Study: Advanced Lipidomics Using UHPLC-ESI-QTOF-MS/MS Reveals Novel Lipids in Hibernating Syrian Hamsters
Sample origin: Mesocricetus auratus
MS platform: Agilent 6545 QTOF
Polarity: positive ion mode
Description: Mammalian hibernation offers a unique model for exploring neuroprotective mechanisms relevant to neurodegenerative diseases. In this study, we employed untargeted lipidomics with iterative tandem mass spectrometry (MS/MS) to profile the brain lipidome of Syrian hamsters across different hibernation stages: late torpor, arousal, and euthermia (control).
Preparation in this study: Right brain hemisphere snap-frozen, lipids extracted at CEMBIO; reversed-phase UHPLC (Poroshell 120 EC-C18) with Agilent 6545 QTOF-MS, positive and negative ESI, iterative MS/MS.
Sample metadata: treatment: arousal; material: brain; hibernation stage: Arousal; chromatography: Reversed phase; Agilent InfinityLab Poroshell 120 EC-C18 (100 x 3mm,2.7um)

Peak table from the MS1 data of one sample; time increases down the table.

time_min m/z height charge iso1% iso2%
16.52 519.002 9.3e2 - - -
16.52 697.652 5.9e2 - - -
16.52 528.437 5.9e2 - - -
16.52 227.218 5.1e2 - - -
16.54 726.997 6.1e2 - - -
16.54 379.280 5.5e2 - - -
16.54 590.534 5.4e2 - - -
16.55 226.992 1.1e3 - - -
16.57 282.253 5.5e2 - - -
16.57 565.361 5.0e2 - - -
16.59 190.126 1.0e3 - - -
16.59 585.445 6.0e2 - - -
16.59 538.948 5.1e2 - - -
16.60 167.154 1.9e3 - - -
16.60 463.317 1.2e3 - - -
16.60 363.311 9.8e2 - - -
16.60 466.370 5.9e2 - - -
16.62 453.165 5.2e2 - - -
16.64 586.467 6.2e2 - - -
16.64 542.427 5.3e2 - - -
16.64 484.411 5.3e2 - - -
16.64 699.595 5.2e2 - - -
16.65 377.014 9.7e2 - - -
16.65 154.141 7.5e2 - - -
16.65 882.977 6.3e2 - - -
16.67 285.030 1.1e3 - - -
16.67 132.138 9.1e2 - - -
16.67 270.996 6.0e2 - - -
16.67 444.308 5.0e2 - - -
16.69 378.330 5.7e2 - - -
16.69 228.196 5.4e2 - - -
16.70 226.988 1.0e3 - - -
16.70 436.384 5.8e2 - - -
16.74 440.357 6.7e2 - - -
16.74 270.315 6.5e2 - - -
16.74 240.153 6.2e2 - - -
16.74 151.122 6.0e2 - - -
16.74 489.314 5.3e2 - - -
16.75 345.232 9.2e2 - - -
16.75 503.007 8.8e2 - - -
16.75 186.221 5.6e2 - - -
16.75 528.410 5.5e2 - - -
16.77 327.002 1.1e3 - - -
16.77 465.332 5.7e2 - - -
16.77 702.972 5.3e2 - - -
16.79 319.283 8.9e2 - - -
16.79 172.096 6.9e2 - - -
16.79 715.011 6.2e2 - - -
16.79 122.096 5.8e2 - - -
16.79 760.577 5.4e2 - - -
16.79 251.185 5.2e2 - - -
16.80 177.013 6.3e2 - - -
16.82 409.002 7.5e2 - - -
16.82 123.117 5.4e2 - - -
16.82 500.383 5.3e2 - - -
16.82 383.027 5.0e2 - - -
16.84 128.126 1.4e3 - - -
16.84 142.158 8.0e2 - - -
16.84 341.397 5.4e2 - - -
16.85 297.986 7.4e2 - - -
16.85 256.299 6.4e2 - - -
16.85 227.211 5.3e2 - - -
16.87 300.202 1.9e3 1 24 -
16.87 226.992 1.3e3 - - -
16.87 427.388 8.3e2 - - -
16.87 192.138 7.1e2 - - -
16.87 528.437 5.9e2 - - -
16.89 112.112 3.5e3 - - -
16.89 137.107 7.1e2 - - -
16.89 1001.921 5.8e2 - - -
16.89 172.132 5.7e2 - - -
16.89 776.572 5.4e2 - - -
16.90 975.906 7.2e2 - - -
16.90 371.229 6.4e2 - - -
16.90 509.417 5.0e2 - - -
16.92 152.107 1.1e3 - - -
16.92 393.008 8.5e2 - - -
16.92 253.002 5.7e2 - - -
16.94 929.793 3.4e3 1 62 33
16.94 913.819 3.0e3 1 65 26
16.94 240.153 6.0e2 - - -
16.94 866.800 5.8e2 - - -
16.95 100.112 1.4e3 - - -
16.95 227.001 1.2e3 - - -
16.97 354.996 8.3e2 - - -
16.97 165.138 5.7e2 - - -
16.99 212.201 8.7e2 - - -
16.99 320.294 5.5e2 - - -
17.00 339.001 1.6e3 - - -
17.00 689.020 7.6e2 - - -
17.00 457.288 5.6e2 - - -
17.00 101.060 5.5e2 - - -
17.02 185.169 9.2e2 - - -
17.02 103.955 6.8e2 - - -
17.02 329.018 6.8e2 - - -
17.02 273.184 5.3e2 - - -
17.02 258.278 5.0e2 - - -
17.05 578.987 1.3e3 - - -
17.05 415.273 6.5e2 - - -
17.05 494.566 5.2e2 - - -
17.09 550.628 6.0e2 - - -
17.09 120.984 5.7e2 - - -
17.10 976.909 5.8e2 - - -
17.10 689.523 5.7e2 - - -
17.10 339.038 5.2e2 - - -
17.12 295.011 2.4e3 - - -
17.12 393.297 6.6e2 - - -
17.12 439.146 6.3e2 - - -
17.12 306.306 5.2e2 - - -
17.12 187.031 5.1e2 - - -
17.12 464.319 5.0e2 - - -
17.14 358.367 6.6e2 - - -
17.14 506.960 5.1e2 - - -
17.15 142.140 1.3e3 - - -
17.15 177.013 7.5e2 - - -
17.15 338.255 7.3e2 - - -
17.15 553.370 5.8e2 - - -
17.15 550.989 5.7e2 - - -
17.15 343.131 5.0e2 - - -
17.17 227.216 5.0e2 - - -
17.19 493.025 1.0e3 - - -
17.20 361.223 7.4e2 - - -
17.20 284.178 5.1e2 - - -
17.22 242.007 1.1e3 - - -
17.24 629.502 7.3e2 - - -
17.24 553.528 5.5e2 - - -
17.24 538.948 5.5e2 - - -
17.25 284.993 2.1e3 - - -
17.25 128.126 1.5e3 - - -
17.27 124.087 7.1e2 - - -
17.27 496.984 7.0e2 - - -
17.29 963.906 2.1e3 - - -
17.29 169.170 1.5e3 - - -
17.29 349.020 5.2e2 - - -
17.30 922.876 1.0e3 1 64 -
17.30 613.476 6.1e2 - - -
17.30 759.652 6.0e2 - - -
17.30 321.227 5.8e2 - - -
17.32 490.988 5.5e2 - - -
17.32 166.123 5.0e2 - - -
17.34 617.006 5.7e2 - - -
17.35 534.996 8.1e2 - - -
17.35 379.281 7.0e2 - - -
17.35 465.332 6.3e2 - - -
17.39 214.982 7.8e2 - - -
17.39 481.024 6.0e2 - - -
17.39 776.572 5.7e2 - - -
17.42 436.999 1.6e3 - - -
17.42 564.359 1.3e3 - - -
17.42 226.989 1.2e3 - - -
17.42 372.346 5.1e2 - - -
17.44 171.156 2.0e3 - - -
17.44 409.372 7.6e2 - - -
17.44 333.299 7.1e2 - - -
17.44 989.921 6.6e2 1 74 -
17.44 824.765 5.2e2 - - -
17.44 810.971 5.1e2 - - -
17.45 542.425 7.1e2 - - -
17.45 179.118 5.7e2 - - -
17.45 123.092 5.6e2 - - -
17.45 525.015 5.4e2 - - -
17.47 251.185 5.9e2 - - -
17.49 964.910 1.4e3 1 52 -
17.49 356.333 9.6e2 - - -
17.49 169.133 8.9e2 - - -
17.49 800.974 6.7e2 - - -
17.49 453.346 5.6e2 - - -
17.49 444.309 5.5e2 - - -
17.49 226.217 5.4e2 - - -
17.49 702.973 5.3e2 - - -
17.50 621.520 7.4e2 - - -
17.50 430.292 6.1e2 - - -
17.50 270.996 5.3e2 - - -
17.52 784.980 1.0e3 - - -
17.52 558.437 6.3e2 - - -
17.52 392.355 5.8e2 - - -
17.52 228.196 5.6e2 - - -
17.52 384.294 5.4e2 - - -
17.54 110.084 1.0e3 - - -
17.54 334.223 6.4e2 - - -
17.54 151.122 6.3e2 - - -
17.54 227.215 6.1e2 - - -
17.54 565.967 5.9e2 - - -
17.54 494.566 5.2e2 - - -
17.55 167.964 6.1e2 - - -
17.55 521.337 5.3e2 - - -
17.55 747.564 5.3e2 - - -
17.57 319.283 7.6e2 - - -
17.57 374.327 7.2e2 - - -
17.57 506.959 5.9e2 - - -
17.57 267.053 5.8e2 - - -
17.59 108.081 7.2e2 - - -
17.59 200.988 6.3e2 - - -
17.59 571.428 6.0e2 - - -
17.59 689.523 5.5e2 - - -
17.59 604.978 5.2e2 - - -
17.60 177.014 5.5e2 - - -
17.62 477.311 7.5e2 - - -
17.62 199.187 7.4e2 - - -
17.62 277.146 6.1e2 - - -
